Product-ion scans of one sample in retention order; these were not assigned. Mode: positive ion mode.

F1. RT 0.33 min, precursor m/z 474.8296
- tall [50-100%]: 84.9593, 140.9155
- medium [15-50%]: 96.9279
- short [0-15%]: 87.9511, 133.0501, 141.9167, 170.9245, 214.9123

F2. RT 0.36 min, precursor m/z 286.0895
- tall [50-100%]: 62.9759, 110.0378
- medium [15-50%]: 65.0384, 91.0487, 121.0788, 135.0627
- short [0-15%]: 187.8601

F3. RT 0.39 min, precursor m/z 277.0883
- tall [50-100%]: 70.0658
- medium [15-50%]: 56.9657, 65.0353, 78.0354, 90.0977
- short [0-15%]: 79.0550

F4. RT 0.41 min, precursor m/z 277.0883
- tall [50-100%]: 53.0379, 82.9771
- medium [15-50%]: 56.9621, 64.9514, 94.9691
- short [0-15%]: 68.9645, 103.0492, 127.0516

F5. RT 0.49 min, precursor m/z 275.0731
- tall [50-100%]: 70.0271
- medium [15-50%]: 84.0419, 84.9545, 97.0477, 106.9814
- short [0-15%]: 56.9647

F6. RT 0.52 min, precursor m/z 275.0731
- tall [50-100%]: 68.9631, 77.0401, 82.0632, 120.0436, 157.0910
- medium [15-50%]: 54.9370, 55.0170, 56.9621, 60.9843, 65.0377, 70.9566, 83.9532, 85.0257, 86.9512, 94.0386, 98.9734, 99.0008, 99.9962, 116.0469, 117.0607, 134.0513, 134.0897, 147.0617
- short [0-15%]: 56.9386, 94.0628

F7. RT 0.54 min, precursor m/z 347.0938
- tall [50-100%]: 52.9414, 55.0193, 55.0531, 58.0648, 61.0278, 66.9849, 67.0180, 67.0356, 67.0536, 68.9641, 72.0433, 86.0319, 94.0278, 115.0501, 130.0649, 135.0410, 142.0646, 196.0670
- medium [15-50%]: 55.0388, 55.9338, 69.0320, 69.0691, 94.0649, 103.0520, 117.0664, 125.0302, 132.0442, 155.8986

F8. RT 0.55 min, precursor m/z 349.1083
- tall [50-100%]: 56.0490, 68.0500, 69.0297, 96.0406, 98.0539, 109.0166, 116.0445, 127.0498, 131.0717, 134.0550, 197.0682, 232.1183
- medium [15-50%]: 56.9395, 57.0320, 72.9363, 80.0461, 84.0429, 89.0350, 108.9977, 130.0527, 135.0663, 142.0602, 146.0734, 149.0546, 153.0112, 155.0616, 167.0587, 231.0862

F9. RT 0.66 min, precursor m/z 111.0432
- tall [50-100%]: 53.0045, 55.9337
- medium [15-50%]: 72.9380
- short [0-15%]: 51.9371, 53.9425, 56.9339, 57.9318

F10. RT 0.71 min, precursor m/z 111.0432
- tall [50-100%]: 55.9341
- short [0-15%]: 50.0119, 51.9371, 54.0056, 72.9351, 96.9048, 100.9411

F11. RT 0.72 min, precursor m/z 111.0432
- tall [50-100%]: 55.9337
- medium [15-50%]: 53.0004, 57.9350
- short [0-15%]: 50.0147, 56.9313, 65.9400, 67.9365, 68.9423, 71.9264, 73.0045

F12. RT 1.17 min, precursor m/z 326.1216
- tall [50-100%]: 65.0299, 67.0102
- medium [15-50%]: 53.0313, 57.0256, 67.0474, 77.0287, 80.0396, 92.0402, 104.0383, 108.0295, 110.0471, 117.0431
- short [0-15%]: 55.0095, 66.0252, 68.0404, 78.0263, 79.0299, 79.0439, 89.0302, 91.0433, 94.0574, 103.0418, 120.0312, 130.0432, 141.0417, 163.0432, 175.0438, 176.0465

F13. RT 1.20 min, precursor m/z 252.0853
- tall [50-100%]: 65.0313, 67.0105
- medium [15-50%]: 51.0172, 52.0112, 52.0245, 53.0326, 55.0373, 63.0144, 68.0171, 77.0301, 78.0253, 79.0292, 89.0267, 91.0429, 92.0394, 93.0471, 108.0331, 110.0118
- short [0-15%]: 67.0460, 68.0053, 79.0052, 103.0401, 106.9977, 115.0451, 116.0387, 117.0465, 122.0377, 160.0617

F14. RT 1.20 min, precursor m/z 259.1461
- tall [50-100%]: 55.0480, 71.0523, 88.0109
- medium [15-50%]: 56.0303, 59.9838, 72.9893, 77.0303
- short [0-15%]: 51.0193, 53.0319, 54.9801, 55.0113, 55.0265, 56.0522, 56.9579, 57.0379, 69.0481, 71.9809, 72.0540, 74.9833, 85.9968, 96.9349, 98.0346, 139.0354

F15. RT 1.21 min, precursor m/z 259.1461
- tall [50-100%]: 55.0485, 71.0528, 72.9892
- medium [15-50%]: 51.0158, 55.0091, 56.0310, 67.0439, 88.0126, 170.0348
- short [0-15%]: 55.9279, 57.0475, 59.9889, 60.9835, 61.0045, 65.0338, 68.0454, 71.9821, 73.0247, 73.9883, 80.9935, 83.9824, 85.9960, 89.0145, 90.0059, 91.0418, 97.0260, 130.0507, 228.8739

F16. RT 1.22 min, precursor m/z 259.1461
- tall [50-100%]: 55.0475
- medium [15-50%]: 55.0093, 71.0518, 73.0171, 88.0079
- short [0-15%]: 56.0312, 59.9831, 65.0325, 68.0404, 70.9840, 71.9836, 72.9317, 72.9880, 75.0062, 77.0294, 85.9945, 106.0517, 129.0592, 142.0660, 155.0738, 215.0344

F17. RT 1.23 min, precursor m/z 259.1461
- tall [50-100%]: 55.0488
- medium [15-50%]: 70.9866, 71.0512, 72.9871, 77.0283, 88.0089, 89.0264, 98.0303
- short [0-15%]: 50.0063, 52.0114, 55.0209, 56.0283, 59.9918, 75.9842, 76.0244, 114.0189, 116.0422, 117.0405, 149.0228, 176.0563, 188.0459, 215.2025

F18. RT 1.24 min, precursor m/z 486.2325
- tall [50-100%]: 55.0526, 91.0513, 106.0645, 118.0630, 146.0579, 176.0671, 180.0760, 249.0967, 266.1151, 273.0949, 275.1140, 291.1119, 303.1093, 315.1136, 381.1374
- medium [15-50%]: 55.0170, 77.0374, 105.0542, 235.0854, 248.0960, 261.1009, 262.1042, 264.0901, 292.1062, 317.1241, 319.1063, 333.1222, 429.1536

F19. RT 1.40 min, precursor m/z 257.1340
- tall [50-100%]: 55.0529, 56.9649, 89.0350, 101.0345
- medium [15-50%]: 57.9344, 60.9879, 79.0559, 85.0468, 89.0233, 91.0086, 91.0537, 95.0534, 132.9989, 190.0710
- short [0-15%]: 72.9376, 102.0306, 128.0611

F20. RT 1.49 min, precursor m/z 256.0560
- tall [50-100%]: 113.0348
- medium [15-50%]: 53.0397, 65.0381, 77.0367, 88.0168, 91.0481, 103.0495, 127.0537, 128.0572, 140.0430, 157.0060
- short [0-15%]: 51.0199, 52.9391, 63.0209, 115.0508, 117.9844, 129.0652, 144.0777, 228.1189

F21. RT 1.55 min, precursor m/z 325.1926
- tall [50-100%]: 55.0315, 77.0061, 79.0225
- medium [15-50%]: 56.0149, 57.0075, 58.0390, 58.9810, 64.9949, 65.0119, 66.9575, 67.0253, 70.0041, 71.0271, 81.0349, 83.0164, 87.9872, 91.0186, 94.0275, 99.0610, 109.0411, 115.0057, 127.8333, 142.0169, 166.9967, 167.9491, 168.9901, 170.9862, 225.9777

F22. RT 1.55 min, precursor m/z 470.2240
- tall [50-100%]: 55.0506, 70.0677, 77.0376, 85.0633, 87.0419, 91.0550, 93.0672, 120.0789, 124.9887, 128.0614, 143.0829
- medium [15-50%]: 67.0548, 69.0545, 83.0487, 87.0983, 108.0633, 117.0587, 118.0571, 119.0126, 133.0618, 138.0389, 140.0271, 167.0587, 172.1127, 211.0992, 222.0867, 223.0937, 373.9906

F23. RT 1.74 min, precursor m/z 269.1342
- tall [50-100%]: 51.0216, 83.0469, 115.0506
- medium [15-50%]: 52.9991, 77.0396, 79.0504, 81.9573, 92.0536, 93.0322, 105.0746, 107.0648, 128.0578, 139.0535, 141.0682, 142.0775, 179.0745, 196.1200
- short [0-15%]: 67.0573, 103.0495, 154.0788, 213.0586, 266.0795

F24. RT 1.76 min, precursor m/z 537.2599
- tall [50-100%]: 62.9812
- medium [15-50%]: 205.0840
- short [0-15%]: 56.9629, 76.0357, 86.0972, 91.0580, 99.0454, 103.0367, 105.0112, 109.0595, 119.0799, 122.9926, 123.0402, 128.0605, 131.0825, 135.9905, 141.0448, 148.1083, 167.0550, 190.9963, 197.1163, 201.1382, 211.0802, 224.1531, 261.0934, 263.0883, 315.1026, 403.2192

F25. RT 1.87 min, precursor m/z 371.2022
- tall [50-100%]: 55.0309, 67.0264, 91.0185, 93.0308
- medium [15-50%]: 65.0112, 79.0203, 81.0365, 82.0395, 83.0172, 87.9831, 105.0278, 127.0020, 128.0110, 129.0145, 130.0126, 130.0270, 142.0172, 143.0290, 144.0264, 145.0401, 154.0116, 155.0223, 157.0301, 168.0185, 193.9910, 199.0522, 271.0065
- short [0-15%]: 92.0294

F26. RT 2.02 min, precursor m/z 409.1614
- tall [50-100%]: 65.0313, 67.0453, 77.0321, 93.0624, 105.0550, 184.1108, 200.0892
- medium [15-50%]: 55.0530, 59.0416, 91.0450, 117.0615, 159.1039, 180.0662, 283.0425, 285.0642
- short [0-15%]: 129.0595, 155.0708, 160.0685

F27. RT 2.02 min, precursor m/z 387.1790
- tall [50-100%]: 105.0581
- medium [15-50%]: 77.0307, 79.0456, 103.0423
- short [0-15%]: 51.0169, 65.0302, 69.0260, 78.0341, 80.0462, 91.0440, 106.0605

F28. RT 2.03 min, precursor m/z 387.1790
- tall [50-100%]: 77.0302, 105.0581
- medium [15-50%]: 79.0450, 103.0419
- short [0-15%]: 51.0169, 78.0308, 80.0506, 91.0444, 93.0597, 104.0435, 106.0655

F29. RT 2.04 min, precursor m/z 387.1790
- tall [50-100%]: 79.0447, 105.0574
- medium [15-50%]: 77.0302, 103.0426
- short [0-15%]: 51.0153, 69.0253, 78.0319, 80.0449, 91.0432, 102.0342, 106.0604, 119.0344

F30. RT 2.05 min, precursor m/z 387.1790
- tall [50-100%]: 77.0381, 105.0680
- medium [15-50%]: 79.0541, 91.0523, 103.0533, 106.0741
- short [0-15%]: 55.0530, 65.0362, 78.0419, 81.0312, 104.0556, 116.0571

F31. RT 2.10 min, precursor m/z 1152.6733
- tall [50-100%]: 1053.6017, 1152.6714
- medium [15-50%]: 1054.6021
- short [0-15%]: 395.2061, 464.2786, 508.2836, 540.3027, 627.3331, 640.3584, 641.3364, 740.4065, 741.4122, 807.4572, 807.4901, 920.5549, 948.5864, 992.5810, 1009.5739, 1024.5497, 1035.5848, 1036.5815, 1038.6014, 1055.6035, 1108.6409, 1109.6309, 1134.6493, 1134.7091, 1135.6418

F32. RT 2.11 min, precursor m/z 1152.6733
- tall [50-100%]: 1053.6025, 1152.6683
- medium [15-50%]: 740.4095, 1054.5989
- short [0-15%]: 464.2853, 510.2811, 540.2894, 641.3406, 642.3482, 741.4033, 742.4109, 853.4729, 864.4668, 920.5647, 926.4633, 967.5910, 1007.5707, 1009.5565, 1024.5624, 1035.5900, 1036.5789, 1055.6011, 1108.6287, 1108.6631, 1109.6406, 1134.6660, 1135.6632, 1136.6566

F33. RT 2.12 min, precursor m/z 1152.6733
- tall [50-100%]: 1053.5981, 1152.6700
- medium [15-50%]: 641.3396, 740.4135, 1054.6008
- short [0-15%]: 133.0406, 464.2791, 639.3558, 640.3605, 720.4459, 741.4191, 797.9172, 807.4708, 869.4735, 920.5463, 1006.5278, 1007.5115, 1007.6006, 1009.5574, 1024.5280, 1025.5791, 1035.5745, 1055.5930, 1108.6305, 1108.6667, 1123.6246, 1134.6390, 1135.6545

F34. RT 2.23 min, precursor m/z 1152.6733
- tall [50-100%]: 1039.5837, 1040.5854, 1152.6724
- medium [15-50%]: 627.3206, 740.4072, 741.4044, 1021.5791, 1041.5883
- short [0-15%]: 476.2793, 494.2792, 522.2717, 522.2991, 609.3107, 628.3197, 653.3997, 654.3876, 706.4319, 793.4533, 906.5448, 911.4538, 952.5413, 977.5684, 1009.5630, 1022.5897, 1024.5490, 1122.6616, 1134.6512, 1135.6589

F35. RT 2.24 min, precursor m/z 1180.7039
- tall [50-100%]: 1067.6157, 1180.6958
- medium [15-50%]: 1068.6199
- short [0-15%]: 426.0928, 441.2309, 550.3102, 655.3549, 690.4211, 735.4481, 754.4096, 768.4371, 769.4378, 770.4521, 921.4536, 934.5646, 1005.6241, 1023.5697, 1024.5637, 1049.6033, 1052.5609, 1069.5807, 1069.6207, 1070.5559, 1070.6201, 1136.6846, 1137.6598, 1162.6816, 1163.6694

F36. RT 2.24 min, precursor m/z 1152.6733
- tall [50-100%]: 1039.5790, 1040.5762, 1152.6670
- medium [15-50%]: 627.3188, 740.4033
- short [0-15%]: 209.0813, 278.2056, 291.2090, 310.2383, 407.2535, 494.2979, 522.2716, 556.7837, 597.3199, 609.3234, 620.3487, 628.3159, 653.3811, 741.4241, 806.4107, 821.4550, 906.5436, 907.5365, 1021.5649, 1025.5844, 1041.5856, 1136.6654, 1137.6366

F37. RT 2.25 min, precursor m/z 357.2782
- tall [50-100%]: 55.0312, 67.0260, 77.0062, 79.0210, 81.0355, 91.0157, 105.0258
- medium [15-50%]: 69.0413, 80.0221, 82.0371, 92.0190, 93.0310, 95.0468, 107.0419, 119.0374
- short [0-15%]: 54.9945, 56.0340, 65.0117, 68.0283, 103.0114, 106.0293, 116.0086, 118.0273, 121.0513, 132.0354, 142.0156, 145.0395, 153.0030

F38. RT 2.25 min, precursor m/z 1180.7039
- tall [50-100%]: 1067.1766
- medium [15-50%]: 554.0789, 724.1063, 754.0977, 768.1282, 1023.1641, 1068.1754, 1069.1250, 1069.1698, 1070.1227
- short [0-15%]: 404.9666, 540.1044, 610.0913, 654.1053, 667.1318, 754.1368, 770.0733, 770.1245, 849.1660, 853.1138, 936.1866, 939.0963, 949.1293, 997.1233, 1024.1733, 1037.1656, 1070.1965, 1081.1772

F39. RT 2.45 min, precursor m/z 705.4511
- tall [50-100%]: 62.9812, 205.0806
- medium [15-50%]: 104.9902
- short [0-15%]: 121.0482, 131.0867, 206.0831, 228.1474, 358.1090

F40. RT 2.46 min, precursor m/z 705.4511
- tall [50-100%]: 62.9810, 205.0787
- short [0-15%]: 80.9788, 104.9916, 206.0878, 207.0772

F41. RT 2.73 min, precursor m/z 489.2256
- tall [50-100%]: 105.0690
- medium [15-50%]: 91.0542
- short [0-15%]: 65.0370, 77.0374, 79.0530, 83.0497, 96.0479, 103.0521, 106.0709, 119.0468, 183.0865, 208.0933, 221.1056

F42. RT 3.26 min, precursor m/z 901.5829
- tall [50-100%]: 739.5185, 740.5259
- medium [15-50%]: 741.5035, 741.5674
- short [0-15%]: 69.0721, 94.0620, 140.0401, 141.0832, 143.0883, 174.1304, 213.0615, 288.1312, 353.3988, 393.2560, 426.3006, 450.2441, 456.2065, 549.2625, 549.2960, 557.3965, 564.5638, 567.3609, 670.1749, 739.7144, 740.6569, 781.5457, 885.5257, 885.6465

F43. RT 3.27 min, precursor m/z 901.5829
- tall [50-100%]: 739.5314, 740.5255, 901.5714
- medium [15-50%]: 152.1133, 203.0431, 571.2996
- short [0-15%]: 58.9945, 157.0962, 169.1181, 211.1211, 331.2849, 342.1790, 425.2741, 438.2774, 460.4051, 465.2686, 497.3006, 569.2316, 571.3272, 598.2262, 645.3370, 646.2330, 659.3500, 741.5284, 741.9636, 742.5104, 815.6840, 885.5662

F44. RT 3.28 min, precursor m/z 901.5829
- tall [50-100%]: 739.5220, 740.5288
- medium [15-50%]: 117.0665, 185.0471, 303.1546, 395.2124, 467.3069, 741.5099, 741.5378
- short [0-15%]: 85.0598, 94.0714, 101.0734, 169.0895, 183.1110, 203.0556, 214.1564, 246.1026, 311.2859, 371.2471, 478.2308, 497.2960, 533.3093, 543.3326, 572.3214, 620.3907, 659.3325, 740.1752, 888.5637

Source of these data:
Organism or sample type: Antarctic bacteria
Mass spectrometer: Agilent QTOF
Study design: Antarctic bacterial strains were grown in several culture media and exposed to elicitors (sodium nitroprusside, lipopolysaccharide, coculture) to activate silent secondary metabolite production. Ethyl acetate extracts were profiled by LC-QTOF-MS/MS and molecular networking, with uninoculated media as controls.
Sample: medium: CGA
Title: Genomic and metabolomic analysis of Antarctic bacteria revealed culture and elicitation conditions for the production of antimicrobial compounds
